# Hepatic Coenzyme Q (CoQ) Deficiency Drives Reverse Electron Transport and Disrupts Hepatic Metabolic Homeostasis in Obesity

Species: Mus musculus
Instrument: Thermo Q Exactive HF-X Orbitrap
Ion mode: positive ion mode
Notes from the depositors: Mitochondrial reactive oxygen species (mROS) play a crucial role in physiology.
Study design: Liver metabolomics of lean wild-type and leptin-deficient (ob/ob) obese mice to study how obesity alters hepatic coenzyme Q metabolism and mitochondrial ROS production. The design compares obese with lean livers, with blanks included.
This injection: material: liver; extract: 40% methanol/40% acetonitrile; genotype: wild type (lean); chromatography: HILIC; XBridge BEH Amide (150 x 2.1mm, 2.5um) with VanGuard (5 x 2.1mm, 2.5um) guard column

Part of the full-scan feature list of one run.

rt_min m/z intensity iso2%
11.00 327.596 4.4e4 -
11.00 249.064 3.1e4 -
11.06 168.946 9.4e4 -
11.08 318.900 2.5e4 -
11.08 654.186 2.1e4 -
11.08 308.886 2.0e4 -
11.10 104.993 1.1e5 -
11.13 274.910 5.5e4 -
11.16 352.223 1.8e4 -
11.18 250.949 2.2e4 -
11.21 350.896 2.5e4 -
11.23 357.123 3.6e4 -
11.26 744.083 9.6e4 -
11.31 144.928 5.3e4 -
11.39 145.015 2.4e4 -
11.46 508.003 1.3e5 -
11.54 529.985 1.8e4 -
11.73 179.035 2.6e4 -
11.75 425.044 4.4e4 -
11.75 145.015 2.7e4 -
11.78 144.951 2.4e4 -
12.04 204.154 4.9e4 -
12.06 375.224 2.9e4 -
12.14 145.015 2.4e4 -
12.14 144.951 2.1e4 -
12.34 272.018 1.1e5 -
12.37 144.063 2.2e4 -
12.39 280.188 1.8e4 -
12.41 159.970 2.1e4 -
12.46 279.686 5.6e4 -
12.46 240.181 2.7e4 -
12.51 195.173 1.8e4 -
12.56 484.277 4.4e4 -
12.56 142.006 1.8e4 -
12.59 115.955 2.3e4 -
12.61 268.893 6.1e4 -
12.61 302.974 5.8e4 -
12.61 368.946 2.1e4 -
12.61 280.926 1.9e4 -
12.63 199.001 7.8e4 -
12.63 274.013 5.0e4 -
12.63 344.985 2.6e4 -
12.63 338.968 2.2e4 -
12.63 255.981 2.0e4 -
12.63 378.960 1.9e4 -
12.66 174.124 4.8e4 -
12.66 175.985 1.8e4 -
12.71 155.079 1.6e5 -
12.71 70.066 8.7e4 -
12.71 97.077 3.8e4 -
12.71 177.061 3.5e4 -
12.71 278.908 2.9e4 -
12.71 138.053 2.9e4 -
12.71 102.969 1.9e4 -
12.73 146.165 2.1e4 -
12.73 402.921 1.8e4 -
12.75 310.904 5.0e4 -
12.75 241.050 2.0e4 -
12.75 297.991 2.0e4 -
12.78 362.929 2.6e4 -
12.78 115.123 2.2e4 -
12.78 120.983 1.9e4 -
12.80 326.935 3.4e4 -
12.80 386.890 2.2e4 -
12.82 145.014 3.9e4 -
12.85 97.992 1.9e5 -
12.85 188.140 1.2e5 -
12.85 170.093 9.1e4 -
12.85 144.951 3.5e4 -
12.85 145.015 3.4e4 -
12.85 93.045 2.7e4 -
12.85 220.181 2.0e4 -
12.85 138.055 1.8e4 -
12.87 124.087 6.6e4 -
12.87 157.074 3.2e4 -
12.87 266.106 1.8e4 -
12.87 135.102 1.8e4 -
12.90 130.098 3.3e4 -
12.90 108.056 2.6e4 -
12.90 159.113 2.3e4 -
12.92 194.118 1.7e5 -
12.95 104.071 1.4e5 -
12.95 176.116 5.7e4 -
12.95 164.921 3.6e4 -
12.95 158.093 2.9e4 -
12.95 95.061 2.5e4 -
12.95 170.118 1.8e4 -
12.97 157.109 2.2e4 -
12.99 189.135 1.3e5 -
12.99 142.948 7.0e4 -
12.99 428.037 3.0e4 -
12.99 260.172 2.6e4 -
13.01 143.118 3.8e4 -
13.01 245.107 1.9e4 -
13.04 161.129 8.2e4 -
13.04 178.059 7.5e4 -
13.04 126.092 6.3e4 -
13.04 242.907 1.8e4 -
13.06 111.056 2.9e4 -
13.06 278.106 2.0e4 -
13.08 124.087 6.9e4 -
13.08 300.126 3.3e4 -
13.08 220.926 3.2e4 -
13.13 131.086 3.7e4 -
13.15 89.072 4.1e4 -
13.15 343.004 1.8e4 -
13.17 115.087 2.0e5 -
13.17 123.595 1.9e5 -
13.17 152.100 1.1e5 -
13.17 316.188 2.5e4 -
13.17 251.056 2.4e4 -
13.17 167.154 1.8e4 -
13.20 205.086 2.3e5 -
13.20 194.118 1.6e5 -
13.20 330.137 4.3e4 -
13.20 117.103 3.5e4 -
13.20 322.213 3.5e4 -
13.20 277.072 2.2e4 -
13.20 255.157 2.1e4 -
13.22 247.179 1.0e5 -
13.22 193.132 3.7e4 -
13.22 179.118 3.4e4 -
13.22 229.155 3.1e4 -
13.22 124.096 2.2e4 -
13.22 195.100 1.9e4 -
13.22 252.123 1.8e4 -
13.22 80.050 1.8e4 -
13.24 268.163 4.7e4 -
13.24 360.147 1.8e4 -
13.24 278.938 1.8e4 -
13.24 120.983 1.8e4 -
13.27 246.251 2.6e4 -
13.32 156.981 3.5e4 -
13.32 242.973 1.9e4 -
13.36 124.087 6.5e4 -
13.36 314.147 2.5e4 -
13.36 161.024 1.9e4 -
13.36 285.179 1.9e4 -
13.48 145.015 2.2e4 -
13.50 360.128 1.9e4 -
13.53 174.124 2.6e4 -
13.55 72.082 4.1e4 -
13.57 147.984 1.9e5 -
13.57 331.017 2.7e4 -
13.59 267.063 3.8e4 -
13.59 148.110 3.5e4 -
13.62 170.098 2.1e4 -
13.62 221.111 1.8e4 -
13.65 157.080 1.5e5 -
13.65 191.077 1.5e5 -
13.65 297.041 2.9e4 -
13.67 225.052 5.0e4 -
13.67 245.081 4.4e4 -
13.67 231.069 4.4e4 -
13.70 291.024 3.0e4 -
13.70 112.076 1.9e4 -
13.72 226.086 4.0e4 -
13.72 199.132 2.2e4 -
13.72 302.206 2.0e4 -
13.72 226.108 1.8e4 -
13.72 126.022 1.8e4 -
13.74 131.086 3.3e4 -
13.74 235.100 2.4e4 -
13.74 228.196 1.8e4 -
13.76 396.988 1.9e4 -
13.79 131.962 2.1e5 -
13.79 189.998 2.1e4 -
13.79 120.012 1.8e4 -
13.83 124.087 6.7e4 -
13.83 214.647 5.3e4 -
13.83 358.253 2.2e4 -
13.86 179.129 9.9e4 -
13.86 125.108 2.1e4 -
13.90 260.197 3.2e4 -
13.93 357.250 1.1e5 -
14.04 275.176 1.9e4 -
14.07 144.951 3.1e4 -
14.16 205.155 2.1e4 -
14.18 179.035 2.5e4 -
14.18 123.041 1.8e4 -
14.28 335.125 5.5e4 -
14.28 145.015 1.8e4 -
14.35 185.129 3.4e4 -
14.35 369.250 3.3e4 -
14.38 151.626 2.4e4 -
14.52 381.298 4.6e4 -
14.52 140.032 2.2e4 -
14.55 157.084 2.6e4 -
14.57 294.218 4.0e4 -
14.61 134.097 2.0e4 -
14.71 286.943 4.5e4 -
14.71 102.034 2.0e4 -
14.75 261.110 2.5e4 -
14.78 205.086 2.2e5 -
14.78 189.074 3.4e4 -
14.80 202.922 1.4e5 -
14.82 178.123 1.6e5 -
14.82 90.527 6.3e4 -
14.82 279.102 2.5e4 -
14.82 302.869 2.5e4 -
